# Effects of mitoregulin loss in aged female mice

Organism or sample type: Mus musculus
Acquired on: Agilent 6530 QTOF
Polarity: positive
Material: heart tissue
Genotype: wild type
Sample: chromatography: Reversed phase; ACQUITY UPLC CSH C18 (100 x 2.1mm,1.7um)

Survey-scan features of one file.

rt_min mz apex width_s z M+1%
9.42 1596.305 5.7e3 6 1 102
9.42 475.415 2.1e3 7 1 35
9.42 531.478 2.0e3 6 - -
9.44 825.627 1.4e4 9 1 50
9.44 793.670 9.4e3 9 1 49
9.44 812.629 8.9e3 11 - -
9.44 810.153 7.9e3 6 - -
9.44 1202.979 2.7e3 6 2 158
9.44 907.626 2.2e3 11 1 58
9.46 877.639 7.2e3 11 1 64
9.46 758.221 3.5e3 6 1 78
9.46 894.629 2.9e3 13 1 70
9.46 802.166 2.4e3 7 - -
9.46 824.158 2.3e3 10 - -
9.46 861.660 2.3e3 12 1 66
9.47 959.551 1.9e3 11 1 75
9.48 838.635 1.0e4 9 1 51
9.48 1076.673 5.2e3 6 1 69
9.48 1378.154 2.7e3 4 1 94
9.49 1147.744 2.4e3 4 1 51
9.49 569.435 1.9e3 8 - -
9.51 842.663 5.6e3 11 1 59
9.51 586.540 4.2e3 7 1 46
9.51 856.591 4.0e3 12 1 47
9.51 531.035 3.0e3 6 3 104
9.51 1404.169 2.1e3 5 1 106
9.52 591.496 9.7e3 5 1 39
9.52 796.050 6.2e3 6 2 100
9.52 783.594 3.2e3 8 - -
9.52 607.469 3.1e3 5 1 43
9.52 1160.001 2.2e3 4 1 78
9.52 778.580 1.8e3 14 - -
9.53 1186.015 5.7e3 5 1 89
9.53 1148.606 2.9e3 6 1 69
9.54 1226.737 1.9e4 6 1 97
9.54 756.589 5.6e3 7 1 53
9.54 415.212 4.7e3 9 1 32
9.54 1147.619 4.0e3 6 - -
9.54 892.675 2.5e3 9 1 71
9.54 508.510 2.2e3 7 1 46
9.55 633.486 1.2e4 7 1 41
9.55 1198.706 4.3e3 6 1 96
9.57 1212.032 1.1e4 6 1 88
9.58 1262.047 1.0e4 5 1 86
9.58 866.660 2.8e3 8 1 59
9.59 744.645 2.6e3 7 1 73
9.60 385.298 1.8e4 6 2 54
9.60 386.298 7.6e3 6 2 44
9.60 690.601 4.8e3 6 1 48
9.60 1312.062 4.6e3 6 1 102
9.61 693.547 1.0e4 7 1 47
9.61 688.589 7.2e3 6 1 56
9.61 732.646 3.1e3 6 - -
9.61 709.521 2.8e3 9 1 56
9.64 1288.064 5.0e3 6 1 90
9.64 1238.050 5.0e3 4 1 85
9.65 809.724 1.9e3 5 - -
9.66 661.503 2.9e3 11 - -
9.66 748.584 2.8e3 8 1 58
9.66 868.679 2.7e3 11 1 53
9.66 758.594 2.4e3 6 1 58
9.66 719.575 2.3e3 8 - -
9.66 708.652 2.1e3 9 1 65
9.67 659.501 1.4e4 11 - -
9.67 1264.061 7.0e3 10 1 81
9.67 774.602 3.8e3 9 1 51
9.68 1261.099 2.2e3 5 1 90
9.70 1237.100 8.5e3 6 1 89
9.71 832.658 4.6e3 7 - -
9.71 1210.135 3.1e3 5 1 94
9.72 681.687 1.4e4 8 1 47
9.72 576.571 5.8e3 7 1 47
9.72 632.537 4.5e3 6 1 52
9.72 600.588 3.0e3 7 1 41
9.72 811.651 2.6e3 3 - -
9.73 695.702 8.5e3 8 1 54
9.74 806.621 1.1e4 3 1 54
9.74 784.663 5.6e3 6 1 52
9.74 790.675 5.3e3 6 - -
9.74 937.639 2.4e3 6 2 104
9.76 853.480 9.6e3 6 1 59
9.76 397.201 3.6e3 6 1 27
9.76 667.669 3.2e3 7 - -
9.76 653.653 2.8e3 8 1 45
9.76 566.552 2.6e3 6 1 42
9.76 625.430 2.5e3 6 3 109
9.76 263.128 2.4e3 7 - -
9.77 660.505 6.1e3 11 - -
9.78 391.285 2.9e3 123 - -
9.79 664.589 4.6e3 8 - -
9.79 808.610 2.7e3 3 - -
9.80 646.614 1.8e4 6 1 47
9.80 733.718 9.1e3 6 1 55
9.80 529.460 6.2e3 6 1 40
9.80 747.733 5.6e3 5 1 51
9.81 668.596 2.0e4 7 - -
9.81 827.698 6.8e3 8 1 57
9.81 684.568 3.6e3 6 - -
9.83 707.703 1.6e4 6 1 47
9.83 1052.764 1.5e4 6 1 70
9.83 721.718 9.6e3 7 1 58
9.83 1289.171 4.9e3 4 - -
9.83 810.605 4.3e3 23 - -
9.83 1288.180 3.5e3 5 - -
9.83 808.586 2.8e3 4 - -
9.83 811.618 2.4e3 14 - -
9.83 808.684 2.4e3 5 - -
9.83 626.606 2.2e3 9 1 50
9.84 526.887 1.8e4 6 2 72
9.84 658.554 7.0e3 7 - -
9.84 602.586 5.2e3 7 1 47
9.84 824.176 2.1e3 6 - -
9.84 719.704 2.0e3 6 - -
9.85 1262.169 5.1e3 5 - -
9.85 891.655 4.3e3 7 1 62
9.85 839.647 3.1e3 6 1 68
9.85 833.700 2.9e3 6 - -
9.85 856.594 2.0e3 10 1 48
9.86 732.471 5.9e3 11 1 53
9.86 839.640 3.2e3 6 1 65
9.87 746.609 7.6e3 6 1 57
9.89 767.539 5.1e3 6 1 57
9.94 685.438 2.9e3 33 1 51
9.96 685.513 2.7e3 7 1 58
9.97 669.546 7.3e3 3 1 44
9.98 664.589 4.0e3 6 1 51
9.98 776.653 2.8e3 9 1 55
9.98 765.703 2.3e3 6 1 50
10.02 615.581 2.9e4 6 1 40
10.02 631.553 3.8e3 6 1 45
10.02 638.656 3.0e3 7 1 59
10.02 666.684 2.9e3 9 1 66
10.04 668.477 1.2e4 6 2 84
10.04 1335.940 2.1e3 6 1 83
10.05 445.986 2.5e3 5 3 69
10.06 239.224 5.1e3 23 - -
10.07 227.205 2.4e3 31 - -
10.09 317.145 1.1e4 19 1 14
10.09 331.161 7.0e3 19 1 19
10.09 413.267 2.0e3 31 - -
10.11 225.209 6.6e3 34 - -
10.11 211.193 3.0e3 24 - -
10.12 217.104 6.4e3 50 - -
10.12 303.129 6.2e3 20 - -
10.13 630.581 1.3e4 7 1 45
10.13 261.131 7.0e3 33 - -
10.13 608.598 6.9e3 7 1 45
10.15 918.691 2.4e3 9 1 68
10.16 820.665 3.4e3 9 1 54
10.16 305.157 2.5e3 29 1 17
10.17 662.606 2.1e3 9 1 57
10.17 241.221 2.0e3 32 - -
10.18 131.162 5.5e3 124 - -
10.19 832.240 2.7e3 6 1 71
10.19 695.558 2.4e3 6 1 55
10.19 619.428 1.9e3 8 1 55
10.21 680.578 3.3e3 7 1 50
10.21 685.534 3.0e3 6 1 57
10.21 242.284 2.6e3 55 1 25
10.22 540.382 2.5e3 9 3 108
10.24 810.586 6.4e3 8 1 55
10.24 810.066 5.0e3 6 1 69
10.25 672.569 3.9e3 8 1 50
10.25 819.679 2.7e3 8 - -
10.25 711.554 2.0e3 6 1 47
10.26 656.596 2.1e4 7 1 44
10.26 634.614 1.3e4 7 1 48
10.26 818.698 9.2e3 7 - -
10.26 104.134 5.5e3 123 - -
10.26 721.719 5.4e3 7 1 61
10.26 905.670 5.1e3 7 1 68
10.26 853.660 4.4e3 6 1 55
10.26 821.707 4.3e3 6 1 53
10.26 735.735 3.9e3 7 1 50
10.26 838.188 3.5e3 6 1 26
10.26 922.662 2.3e3 6 1 56
10.26 840.682 2.3e3 6 - -
10.26 616.601 2.1e3 8 - -
10.26 168.121 1.8e3 24 - -
10.28 987.578 2.3e3 8 1 54
10.28 706.600 1.9e3 8 1 57
10.34 1216.064 2.5e3 4 1 86
10.35 619.528 1.1e4 5 1 47
10.37 614.572 7.1e3 5 1 50
10.37 303.129 5.9e3 6 - -
10.37 571.429 2.0e3 6 - -
10.38 118.086 2.7e4 83 - -
10.38 835.606 8.1e3 12 1 48
10.38 888.533 7.2e3 5 1 81
10.38 844.680 5.3e3 14 1 53
10.38 894.694 5.2e3 5 1 56
10.38 871.506 4.6e3 4 1 64
10.38 876.646 3.3e3 3 1 70
10.38 808.583 2.9e3 19 - -
10.38 786.604 2.3e3 3 - -
10.38 358.367 2.0e3 14 - -
10.39 640.588 6.3e3 6 1 58
10.39 760.588 3.8e3 4 - -
10.39 634.769 2.7e3 3 3 119
10.39 778.588 2.5e3 3 - -
10.41 893.489 6.3e3 6 1 80
10.42 195.122 1.8e4 398 - -
10.42 194.117 4.4e3 28 - -
10.42 645.543 4.3e3 6 - -
10.47 840.687 3.4e3 6 - -
10.49 749.548 6.9e3 6 - -
10.49 773.354 2.3e3 12 - -
10.50 766.572 2.9e3 26 - -
10.51 735.734 1.7e4 6 1 53
10.51 749.750 1.6e4 6 1 54
10.51 727.567 3.6e3 6 1 75
10.51 778.593 2.7e3 6 - -
10.53 870.695 1.1e4 6 1 56
10.53 787.655 2.4e3 6 - -
10.53 801.681 2.1e3 5 - -
10.54 806.570 1.2e4 16 1 52
10.54 630.618 6.7e3 6 1 58
10.54 792.560 5.1e3 16 1 54
10.54 836.616 3.5e3 10 - -
10.54 502.321 3.0e3 12 - -
10.54 760.588 2.9e3 9 - -
10.54 802.649 2.6e3 5 1 56
10.54 786.609 2.2e3 5 - -
10.54 788.630 2.2e3 7 - -
10.54 758.573 1.8e3 7 - -
10.55 723.735 2.7e4 6 1 53
10.55 812.697 1.6e4 6 1 61
10.55 604.604 1.4e4 5 1 46
10.55 818.716 6.4e3 6 1 33
10.55 782.571 2.6e3 7 - -
10.55 119.089 1.8e3 15 - -
10.56 852.651 3.7e3 6 1 54
10.56 695.704 3.3e3 6 1 54
10.56 476.321 2.1e3 11 - -
10.56 656.584 2.1e3 4 - -
10.57 660.570 6.7e3 6 1 45
10.57 681.485 2.7e3 129 - -
10.57 628.621 2.7e3 6 1 55
10.57 594.585 2.1e3 4 - -
10.57 547.374 2.0e3 6 - -
10.58 729.163 2.2e3 7 3 129
10.58 634.762 1.9e3 6 - -
10.62 1196.824 4.3e3 6 1 87
10.62 1210.840 3.4e3 6 1 77
10.63 1126.747 4.8e3 6 1 69
10.63 661.477 2.7e3 6 1 46
10.66 649.631 7.7e3 4 - -
10.67 670.612 2.0e4 7 1 49
10.67 829.714 8.2e3 15 1 56
10.68 104.134 6.2e3 180 - -
10.69 686.585 3.3e3 8 1 61
10.74 685.436 1.8e3 26 - -
10.80 661.478 4.0e3 9 1 49
10.82 261.131 8.2e3 29 - -
10.82 222.112 3.0e3 68 - -
10.83 217.104 8.1e3 29 - -
10.87 824.655 6.8e3 9 1 59
10.87 305.157 2.8e3 26 - -
10.87 682.598 2.3e3 7 1 52
10.88 846.638 5.5e3 8 1 65
10.90 708.613 2.4e3 12 1 51
10.92 793.732 2.8e3 7 - -
10.95 636.629 2.2e4 7 1 45
10.95 225.209 7.4e3 36 - -
10.95 737.749 5.1e3 9 1 55
10.95 618.621 3.2e3 8 1 50
10.95 242.284 2.5e3 38 - -
10.96 723.734 6.2e3 9 1 53
10.96 674.585 3.9e3 6 1 52
10.96 642.635 2.5e3 6 1 48
10.96 173.078 1.9e3 23 - -
11.03 100.112 1.8e3 36 - -
11.05 1028.789 3.1e3 8 1 68
11.06 1196.825 1.6e4 6 1 77
11.06 1210.839 1.1e4 6 1 79
11.06 843.724 6.7e3 7 1 62
11.06 846.695 5.8e3 7 1 55
11.06 256.175 4.1e3 202 1 15
11.07 1126.747 2.7e4 6 1 79
11.07 197.081 5.1e3 6 - -
11.07 792.559 3.4e3 8 1 60
11.07 994.820 3.1e3 7 1 77
11.07 969.522 2.2e3 8 1 64
11.07 662.644 2.0e3 6 1 43
11.08 872.710 5.8e3 7 1 56
11.08 797.642 4.6e3 7 1 59
11.08 842.697 4.1e3 8 - -
11.08 884.744 2.6e3 7 1 58
11.08 887.615 2.1e3 7 1 77
11.09 896.748 2.4e3 10 - -
11.09 897.753 2.2e3 9 1 82
11.11 841.661 2.1e3 4 - -
11.11 796.636 1.9e3 11 - -
11.13 642.604 4.2e3 6 1 49
11.13 478.389 2.3e3 68 - -
11.18 211.193 3.4e3 65 - -
11.19 225.209 7.4e3 31 1 18
11.21 119.125 5.4e3 309 - -
11.22 239.224 6.1e3 29 - -
11.24 217.105 7.4e3 29 - -
11.24 305.157 2.9e3 27 1 17
11.25 760.764 2.8e3 8 1 52
11.25 241.221 2.1e3 28 - -
11.26 659.644 4.1e3 7 1 49
11.26 681.627 2.7e3 6 1 49
11.26 746.749 2.6e3 7 1 52
11.28 100.112 1.9e3 92 - -
11.32 1611.001 2.9e3 7 1 105
11.32 1154.775 2.4e3 6 1 83
11.33 688.601 4.9e3 6 1 50
11.33 1224.854 2.6e3 7 1 95
11.33 1238.871 2.0e3 6 1 81
11.34 737.749 1.0e4 6 1 55
11.34 751.765 8.6e3 6 1 52
11.34 632.634 3.8e3 7 1 51
11.34 656.652 3.0e3 6 1 44
11.41 331.160 9.1e3 31 - -
11.43 227.206 2.8e3 31 - -
11.44 828.650 3.0e3 7 1 60
11.48 318.148 2.4e3 32 - -
11.53 344.228 4.4e3 319 - -
11.54 317.145 1.6e4 67 - -
11.59 1019.708 1.8e3 4 1 73
11.60 1512.988 3.8e3 9 1 92
11.60 1536.987 2.2e3 7 1 92
11.60 652.660 2.1e3 6 1 54
11.60 502.324 1.8e3 18 1 48
11.61 1014.755 6.2e3 6 1 80
11.61 888.713 2.5e3 11 1 59
11.61 1058.814 1.9e3 6 1 64
11.63 1567.968 1.0e4 7 1 85
11.64 1545.979 2.1e4 6 1 98
11.64 1589.947 3.0e3 6 1 106
11.64 388.255 2.2e3 124 - -
11.65 894.734 1.3e4 10 1 67
11.65 523.378 4.8e3 6 1 39
11.65 109.100 3.5e3 6 - -
11.65 245.226 2.1e3 6 - -
11.65 575.407 2.1e3 8 1 39
11.66 815.012 2.7e4 5 - -
11.66 868.718 2.6e4 8 1 63
11.66 1612.231 8.9e3 9 1 121
11.66 713.551 7.0e3 6 1 59
11.66 839.669 6.9e3 10 - -
11.66 645.489 6.9e3 6 1 48
11.66 854.697 6.3e3 10 1 62
11.66 535.379 5.5e3 6 1 39
11.66 455.316 5.2e3 6 1 35
11.66 467.316 4.8e3 6 1 34
11.66 577.425 4.6e3 6 1 44
11.66 777.618 4.2e3 6 1 72
11.66 659.505 4.1e3 6 1 43
11.66 509.363 4.0e3 6 1 42
11.66 441.300 3.8e3 6 1 29
11.66 399.253 3.8e3 6 1 32
11.66 237.111 3.7e3 6 - -
11.66 327.304 3.4e3 6 1 27
11.66 671.504 3.2e3 6 1 49
11.66 763.606 2.9e3 5 - -
11.66 259.241 2.9e3 6 - -
11.66 599.555 2.8e3 6 1 53
11.66 826.674 2.8e3 9 1 65
11.66 191.179 2.5e3 7 - -
11.66 217.194 2.4e3 6 - -
11.66 263.128 2.4e3 6 - -
11.66 387.253 2.3e3 7 - -
11.66 853.685 2.2e3 9 - -
11.66 341.319 2.2e3 7 1 34
11.66 373.238 2.2e3 8 - -
11.66 273.257 2.1e3 6 - -
11.66 507.348 2.0e3 7 1 54
11.66 231.210 1.9e3 6 - -
11.66 456.319 1.8e3 6 - -
11.67 603.441 5.2e3 6 1 48
11.67 591.441 4.6e3 6 1 46
11.67 801.641 3.9e3 9 1 60
11.67 177.163 2.8e3 6 - -
11.67 149.132 2.8e3 6 - -
11.67 135.118 2.6e3 9 - -
11.67 793.564 2.1e3 9 - -
11.67 163.147 2.0e3 8 - -
11.67 313.288 1.8e3 5 - -
11.69 885.600 2.8e3 10 1 72
11.69 964.743 2.3e3 11 1 66
11.69 205.193 2.2e3 8 - -
11.69 788.664 2.1e3 4 1 52
11.70 821.625 2.4e3 10 - -
11.71 664.660 3.5e3 6 1 48
11.71 1613.008 2.0e3 6 1 111
11.73 1154.778 1.6e4 6 1 76
11.73 1589.019 3.7e3 6 1 116
11.75 1224.856 1.1e4 6 1 83
11.75 1238.870 6.3e3 6 1 92
11.78 303.129 1.0e4 83 - -
11.79 331.161 7.2e3 10 1 15
11.80 945.701 2.8e3 6 1 62
11.80 821.735 2.3e3 7 1 50
11.80 809.599 1.9e3 9 - -
11.82 225.209 6.1e3 11 - -
11.82 1011.685 2.6e3 7 1 82
